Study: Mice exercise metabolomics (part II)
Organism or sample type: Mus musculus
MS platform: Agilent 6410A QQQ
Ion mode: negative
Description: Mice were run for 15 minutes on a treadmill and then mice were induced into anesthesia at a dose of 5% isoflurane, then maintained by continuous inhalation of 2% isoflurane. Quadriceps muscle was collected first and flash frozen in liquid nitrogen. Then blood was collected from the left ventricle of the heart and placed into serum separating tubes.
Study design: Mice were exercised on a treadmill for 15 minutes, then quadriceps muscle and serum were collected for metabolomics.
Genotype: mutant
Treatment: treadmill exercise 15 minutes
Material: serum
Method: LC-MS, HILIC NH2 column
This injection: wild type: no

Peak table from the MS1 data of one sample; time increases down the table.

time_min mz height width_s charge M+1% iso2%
6.43 846.504 2.9e3 17 1 49 -
6.43 126.906 1.7e3 10 - - -
6.43 866.464 9.9e2 10 1 44 -
6.43 188.023 9.8e2 11 - - -
6.43 380.977 8.8e2 57 - - -
6.46 783.501 1.7e3 13 - - -
6.46 287.223 1.3e3 14 - - -
6.46 235.182 9.2e2 11 - - -
6.48 744.953 9.2e2 128 - - -
6.49 844.489 1.8e3 13 1 42 -
6.49 694.957 9.2e2 179 - - -
6.49 862.471 8.8e2 9 1 56 -
6.51 784.513 3.3e3 15 - - -
6.51 794.951 8.9e2 71 - - -
6.51 215.034 8.8e2 16 - - -
6.53 774.533 3.2e3 14 1 46 17
6.53 782.499 2.8e3 14 - - -
6.53 173.101 2.7e3 7 - - -
6.53 339.036 1.4e3 30 - - -
6.54 597.307 2.0e3 13 - - -
6.54 129.057 1.7e3 16 - - -
6.56 201.114 2.7e3 11 1 18 -
6.58 171.136 2.4e3 13 - - -
6.58 110.977 1.5e3 10 - - -
6.58 785.516 1.4e3 14 - - -
6.58 744.520 1.3e3 10 1 48 -
6.58 367.222 1.2e3 12 - - -
6.58 705.992 8.5e2 114 - - -
6.59 331.250 1.5e3 14 - - -
6.59 377.083 1.3e3 9 - - -
6.59 271.089 1.0e3 12 - - -
6.61 403.235 1.4e3 13 - - -
6.61 133.993 1.4e3 12 - - -
6.61 870.519 8.5e2 13 - - -
6.61 772.533 8.4e2 15 - - -
6.63 846.519 2.1e3 10 - - -
6.63 263.056 1.6e3 20 - - -
6.63 209.071 1.2e3 87 - - -
6.64 452.135 2.2e3 11 1 26 20
6.64 488.113 1.7e3 11 1 23 52
6.64 130.994 1.6e3 182 - - -
6.66 758.498 3.2e3 12 1 44 -
6.66 208.072 2.3e3 132 - - -
6.66 595.291 1.0e3 16 - - -
6.66 225.084 9.6e2 29 - - -
6.68 345.092 1.6e3 45 - - -
6.68 199.807 1.1e3 33 - - -
6.69 1195.731 2.8e3 12 1 66 27
6.69 154.949 1.6e3 46 - - -
6.69 263.058 1.5e3 9 - - -
6.71 663.321 1.2e3 9 1 45 -
6.71 844.510 8.2e2 12 - - -
6.71 316.063 8.2e2 33 - - -
6.73 173.095 3.3e3 26 1 14 -
6.73 227.202 1.4e3 75 - - -
6.73 305.051 1.3e3 10 - - -
6.74 571.291 2.0e3 12 1 37 -
6.74 141.018 1.9e3 72 - - -
6.74 177.043 1.3e3 36 - - -
6.74 262.061 9.7e2 7 - - -
6.74 250.044 8.4e2 14 - - -
6.76 403.233 1.6e3 10 1 39 -
6.76 177.043 1.2e3 33 - - -
6.78 232.926 1.5e3 21 - - -
6.78 235.184 9.7e2 24 - - -
6.78 337.126 9.1e2 10 - - -
6.79 734.499 2.3e3 11 1 46 15
6.79 263.055 1.9e3 12 - - -
6.79 274.056 1.8e3 19 - - -
6.79 115.079 1.5e3 14 - - -
6.79 802.562 1.5e3 12 1 56 -
6.79 210.933 1.4e3 27 - - -
6.79 230.988 1.4e3 56 - - -
6.81 270.208 2.5e3 9 - - -
6.81 197.809 2.2e3 112 - - -
6.81 503.255 9.3e2 10 - - -
6.83 305.048 1.9e3 14 - - -
6.83 329.095 1.0e3 29 - - -
6.83 599.095 9.4e2 73 - - -
6.84 208.936 2.8e3 29 - - -
6.84 235.181 1.1e3 30 - - -
6.84 303.138 9.9e2 11 - - -
6.86 325.028 1.6e3 26 - - -
6.86 146.087 1.0e3 12 - - -
6.88 171.140 2.3e3 26 - - -
6.88 268.192 1.4e3 12 - - -
6.88 345.089 1.1e3 6 - - -
6.91 1167.695 9.5e2 12 - - -
6.93 193.055 2.6e3 146 - - -
6.93 315.176 1.8e3 10 - - -
6.93 210.011 1.1e3 10 - - -
6.94 159.105 2.9e3 10 - - -
6.94 280.987 1.0e3 15 - - -
6.94 187.092 9.3e2 5 - - -
6.96 330.075 1.4e3 13 - - -
6.96 185.120 1.1e3 11 - - -
6.96 566.157 9.6e2 8 - - -
6.98 61.990 3.1e3 9 - - -
6.98 274.061 1.4e3 6 - - -
6.99 121.031 1.2e3 22 - - -
7.01 157.089 1.8e3 10 - - -
7.01 187.098 1.4e3 9 - - -
7.01 205.108 1.1e3 7 - - -
7.01 258.920 8.5e2 9 - - -
7.06 155.003 1.7e3 8 - - -
7.06 271.086 1.3e3 40 - - -
7.06 262.067 8.2e2 27 - - -
7.08 193.055 2.8e3 69 - - -
7.09 256.193 1.5e3 7 - - -
7.09 544.966 8.1e2 45 - - -
7.11 199.981 2.1e3 9 - - -
7.11 256.237 1.5e3 34 - - -
7.11 357.077 1.2e3 12 - - -
7.11 227.204 1.1e3 20 - - -
7.13 256.235 1.6e3 12 - - -
7.13 271.090 1.4e3 12 - - -
7.13 726.933 8.3e2 7 - - -
7.14 374.174 1.0e3 12 - - -
7.16 199.806 1.1e3 42 - - -
7.18 790.544 1.3e3 13 - - -
7.19 375.204 1.5e3 16 - - -
7.21 154.948 1.8e3 46 - - -
7.21 241.218 1.2e3 75 - - -
7.21 254.177 1.2e3 7 - - -
7.21 327.027 1.1e3 6 - - -
7.21 326.034 9.1e2 28 - - -
7.23 330.086 8.9e2 6 - - -
7.24 185.015 1.7e3 11 - - -
7.24 237.093 1.6e3 20 - - -
7.24 161.047 8.3e2 23 - - -
7.26 325.027 2.0e3 34 - - -
7.31 305.049 1.8e3 17 - - -
7.31 170.083 1.5e3 12 - - -
7.31 136.893 8.6e2 89 - - -
7.31 380.972 8.3e2 7 - - -
7.33 131.072 2.4e3 13 - - -
7.33 271.085 1.2e3 6 - - -
7.34 263.057 1.9e3 27 - - -
7.34 331.102 9.7e2 11 - - -
7.34 330.976 9.2e2 5 - - -
7.36 172.102 9.6e2 9 - - -
7.36 250.044 8.7e2 19 - - -
7.38 210.933 1.6e3 48 - - -
7.38 194.907 1.3e3 45 - - -
7.38 177.041 1.2e3 9 - - -
7.38 286.912 1.0e3 33 - - -
7.38 542.138 9.9e2 59 - - -
7.38 201.150 9.3e2 14 - - -
7.38 202.051 8.7e2 25 - - -
7.39 176.046 2.7e3 187 - - -
7.39 227.202 1.2e3 8 - - -
7.39 482.122 8.4e2 30 - - -
7.41 171.103 3.0e3 11 - - -
7.41 211.068 9.9e2 42 - - -
7.41 258.922 9.7e2 95 - - -
7.44 208.935 3.5e3 46 - - -
7.44 261.131 9.8e2 5 - - -
7.44 329.098 9.2e2 21 - - -
7.44 304.061 8.1e2 9 - - -
7.46 172.959 3.3e3 104 - - -
7.46 227.138 8.2e2 22 - - -
7.48 235.180 1.1e3 34 - - -
7.48 280.985 1.1e3 30 - - -
7.49 141.016 2.2e3 16 - - -
7.49 280.151 1.9e3 12 1 20 -
7.51 242.317 8.2e2 12 - - -
7.53 483.117 3.5e3 37 1 19 -
7.53 238.026 1.7e3 15 - - -
7.53 274.178 1.6e3 33 - - -
7.53 232.925 1.6e3 46 - - -
7.54 188.104 1.4e3 29 - - -
7.54 196.029 8.4e2 9 - - -
7.54 271.159 8.4e2 15 - - -
7.56 225.066 1.1e3 11 - - -
7.56 262.066 1.0e3 16 - - -
7.58 514.283 1.0e3 11 - - -
7.59 329.093 1.2e3 8 - - -
7.59 316.064 1.1e3 22 - - -
7.61 286.100 8.1e2 12 - - -
7.63 248.044 2.7e3 41 - - -
7.63 597.098 1.2e3 66 - - -
7.63 227.203 1.1e3 15 - - -
7.63 482.118 9.0e2 13 - - -
7.63 254.000 8.1e2 17 - - -
7.64 274.053 2.5e3 44 - - -
7.64 189.112 2.1e3 13 - - -
7.64 339.034 1.6e3 33 1 26 -
7.64 163.042 1.1e3 22 - - -
7.64 542.146 9.2e2 19 - - -
7.66 230.987 1.4e3 33 - - -
7.66 330.981 9.2e2 7 - - -
7.66 331.103 9.2e2 5 - - -
7.68 177.043 1.1e3 10 - - -
7.68 222.027 9.4e2 10 - - -
7.68 326.031 8.2e2 16 - - -
7.69 243.124 2.3e3 14 - - -
7.69 795.980 2.1e3 29 - - -
7.69 345.090 1.7e3 33 - - -
7.71 541.137 3.7e3 84 - - -
7.71 329.232 1.0e3 29 - - -
7.71 644.959 8.8e2 126 - - -
7.71 144.067 8.3e2 10 - - -
7.73 329.091 1.2e3 15 - - -
7.73 202.109 1.1e3 14 - - -
7.73 744.951 8.7e2 24 - - -
7.74 263.055 2.2e3 21 - - -
7.74 180.991 1.3e3 40 - - -
7.74 121.031 1.2e3 50 - - -
7.74 330.079 9.8e2 16 - - -
7.74 194.905 9.3e2 8 - - -
7.76 192.067 1.5e3 16 - - -
7.76 795.479 1.4e3 27 - - -
7.76 276.050 1.1e3 32 - - -
7.78 182.048 1.5e3 11 - - -
7.78 796.482 1.2e3 35 - - -
7.78 177.041 1.2e3 27 - - -
7.79 143.108 1.7e3 83 - - -
7.79 288.069 9.4e2 26 - - -
7.83 183.963 2.1e3 12 - - -
7.83 433.974 1.1e3 10 - - -
7.84 273.002 2.6e3 22 - - -
7.84 204.066 1.3e3 10 - - -
7.84 330.975 1.1e3 31 - - -
7.84 328.962 9.3e2 12 - - -
7.84 363.093 8.5e2 18 - - -
7.84 241.216 8.1e2 23 - - -
7.86 418.001 2.3e3 11 - - -
7.86 558.989 1.6e3 11 - - -
7.86 288.977 1.5e3 22 - - -
7.86 256.236 1.5e3 43 - - -
7.88 543.016 2.4e3 11 - - -
7.88 668.032 9.7e2 11 - - -
7.88 796.987 8.5e2 33 2 76 -
7.89 208.074 1.3e3 12 - - -
7.89 784.483 1.1e3 28 - - -
7.89 336.081 1.0e3 19 - - -
7.89 199.170 8.4e2 11 - - -
7.91 134.895 2.6e3 36 - - -
7.91 793.045 1.6e3 12 - - -
7.91 164.000 8.7e2 20 - - -
7.91 934.033 8.2e2 10 - - -
7.93 396.020 2.3e3 15 - - -
7.93 918.060 1.3e3 11 - - -
7.93 185.083 1.3e3 14 - - -
7.93 187.135 9.1e2 10 - - -
7.94 162.839 8.5e2 175 - - -
7.96 787.034 3.2e3 22 1 22 44
7.96 809.018 1.0e3 12 - - -
7.96 160.843 9.5e2 21 - - -
7.98 1043.071 9.9e2 13 - - -
7.99 912.052 3.3e3 17 - - -
7.99 1022.094 2.1e3 47 - - -
7.99 115.077 1.2e3 73 - - -
7.99 538.009 8.4e2 22 - - -
8.01 1148.104 2.5e3 44 1 32 -
8.01 158.083 9.9e2 19 - - -
8.03 1136.113 2.5e3 36 - - -
8.03 784.985 9.8e2 27 - - -
8.04 228.161 3.3e3 13 1 17 -
8.04 1037.066 2.1e3 19 - - -
8.04 1162.080 1.5e3 43 1 36 -
8.06 1023.089 2.8e3 46 1 34 -
8.06 1073.607 1.6e3 40 2 72 -
8.06 1039.063 1.2e3 25 - - -
8.06 630.170 1.1e3 8 - - -
8.06 1143.098 8.5e2 15 2 73 -
8.08 1000.600 1.4e3 6 - - -
8.09 758.471 1.8e3 21 2 90 -
8.09 1137.115 1.5e3 36 1 45 -
8.09 115.075 1.1e3 10 - - -
8.09 1081.593 8.9e2 29 1 45 -
8.11 1197.622 2.6e3 36 2 76 -
8.11 1135.616 1.6e3 37 - - -
8.11 774.016 1.4e3 7 - - -
8.11 1073.109 1.2e3 35 1 93 -
8.13 252.023 1.4e3 14 - - -
8.14 759.979 1.9e3 21 - - -
8.14 785.491 9.8e2 31 2 78 -
8.19 759.477 2.4e3 20 - - -
8.19 1136.616 1.5e3 37 - - -
8.21 503.046 3.9e3 34 - - -
8.21 1127.623 2.9e3 20 - - -
8.21 1072.607 1.7e3 36 - - -
8.21 252.022 1.7e3 32 - - -
8.21 1001.602 1.0e3 19 - - -
8.23 774.002 2.0e3 18 - - -
8.23 128.006 1.6e3 16 - - -
8.23 106.981 1.3e3 28 - - -
8.24 1129.122 2.1e3 27 - - -
8.24 939.097 1.3e3 16 - - -
8.26 879.092 2.8e3 30 - - -
8.26 1000.608 2.4e3 22 1 42 -
8.26 880.077 1.4e3 34 1 27 -
8.26 128.009 1.2e3 16 - - -
8.28 760.486 3.9e3 24 2 99 -
8.28 746.471 1.4e3 20 2 70 -
8.28 1191.130 8.9e2 23 - - -
8.29 121.030 1.9e3 9 - - -
8.29 1005.108 1.1e3 28 - - -
8.29 1065.616 1.0e3 24 2 68 -
8.31 875.593 3.2e3 24 - - -
8.31 999.608 3.0e3 25 - - -
8.31 253.019 1.3e3 19 - - -
8.31 80.965 8.7e2 27 - - -
8.31 81.954 8.5e2 32 - - -
8.31 1005.099 8.1e2 14 - - -
8.33 190.056 1.7e3 8 - - -
8.33 763.001 1.5e3 33 - - -
8.33 1130.124 1.2e3 21 - - -
8.33 504.052 8.6e2 12 - - -
8.34 1004.108 1.8e3 30 - - -
8.36 938.100 3.2e3 25 1 39 15
8.36 939.599 1.1e3 23 - - -
8.36 193.058 9.8e2 8 - - -
8.36 1074.105 9.7e2 20 - - -
8.38 761.492 3.7e3 36 2 87 -
8.39 1137.612 8.7e2 25 1 37 -
8.41 173.118 3.7e3 9 - - -
8.41 1135.114 2.3e3 36 - - -
8.41 630.172 1.4e3 22 1 36 -
8.41 117.054 8.2e2 15 - - -
8.43 771.980 2.7e3 6 - - -
8.44 1199.121 2.0e3 36 - - -
8.44 1147.108 1.9e3 45 - - -
8.44 256.237 1.3e3 7 - - -
8.44 1190.641 1.1e3 4 - - -
8.44 1164.078 9.6e2 19 - - -
8.46 734.972 3.6e3 25 - - -
8.46 762.499 2.4e3 39 - - -
8.46 119.974 1.5e3 9 - - -
8.46 128.006 8.2e2 6 - - -
8.46 1143.108 8.1e2 25 2 69 -
8.48 214.144 2.2e3 10 - - -
8.48 396.020 1.2e3 13 - - -
8.48 206.010 9.8e2 44 - - -
8.49 774.031 9.4e2 7 - - -
8.51 119.977 1.5e3 44 - - -
8.54 772.039 2.5e3 8 - - -
8.54 914.047 1.5e3 20 - - -
8.54 630.180 1.3e3 9 - - -
8.54 721.965 1.2e3 25 - - -
8.54 913.051 9.7e2 19 - - -
8.54 168.014 8.7e2 9 - - -
8.54 163.999 8.7e2 22 - - -
8.56 230.985 1.3e3 17 - - -
8.56 74.025 1.2e3 18 - - -
8.56 1043.075 1.0e3 25 1 29 56
8.56 541.135 8.5e2 28 - - -
8.58 789.034 1.5e3 21 - - -
8.58 144.066 8.4e2 13 - - -
8.59 722.469 1.9e3 25 2 78 -
8.59 195.810 1.9e3 22 - - -
8.59 539.138 1.8e3 25 - - -
8.59 648.046 1.6e3 26 - - -
8.59 129.090 8.9e2 14 - - -
8.59 1168.090 8.8e2 20 - - -
8.61 750.498 2.6e3 39 1 31 -
8.61 396.019 1.7e3 14 - - -
8.61 721.461 1.5e3 22 - - -
8.61 136.892 1.1e3 41 - - -
8.61 259.128 1.1e3 9 - - -
8.63 193.054 2.1e3 44 - - -
8.63 662.021 1.8e3 22 1 21 29
8.64 934.032 9.2e2 19 - - -
8.66 299.105 1.3e3 25 - - -
8.66 154.000 1.0e3 11 - - -
8.66 538.007 8.7e2 10 - - -
8.69 772.060 1.9e3 8 - - -
8.69 180.991 1.2e3 34 - - -
8.69 809.017 9.6e2 22 - - -
8.69 668.029 9.0e2 25 - - -
8.69 153.006 8.6e2 12 - - -
8.71 918.059 1.4e3 20 - - -
8.71 771.979 1.4e3 6 - - -
8.71 330.979 9.8e2 18 - - -
8.73 170.998 1.1e3 7 - - -
8.74 543.015 2.3e3 23 1 18 -
8.74 793.045 1.9e3 19 1 21 -
8.74 558.989 1.4e3 23 - - -
8.76 271.153 8.9e2 32 - - -
8.78 199.170 9.3e2 60 - - -
8.79 160.842 8.7e2 29 - - -
8.79 241.218 8.7e2 27 - - -
8.81 283.265 3.0e3 33 - - -
8.81 418.001 2.3e3 23 - - -
8.81 288.976 1.3e3 24 - - -
8.81 177.042 8.2e2 10 - - -
8.83 433.975 1.2e3 24 - - -
8.83 751.507 8.5e2 33 - - -
8.84 328.961 8.3e2 6 - - -
8.86 709.455 8.6e2 10 - - -
8.88 710.471 2.9e3 29 - - -
8.88 230.987 1.4e3 33 - - -
8.88 313.117 1.3e3 8 - - -
8.88 227.202 1.2e3 24 - - -
8.88 199.805 1.1e3 42 - - -
8.88 227.065 8.9e2 19 - - -
8.89 751.002 1.3e3 17 - - -
8.91 308.034 1.5e3 17 - - -
8.93 982.019 2.6e3 382 - - -
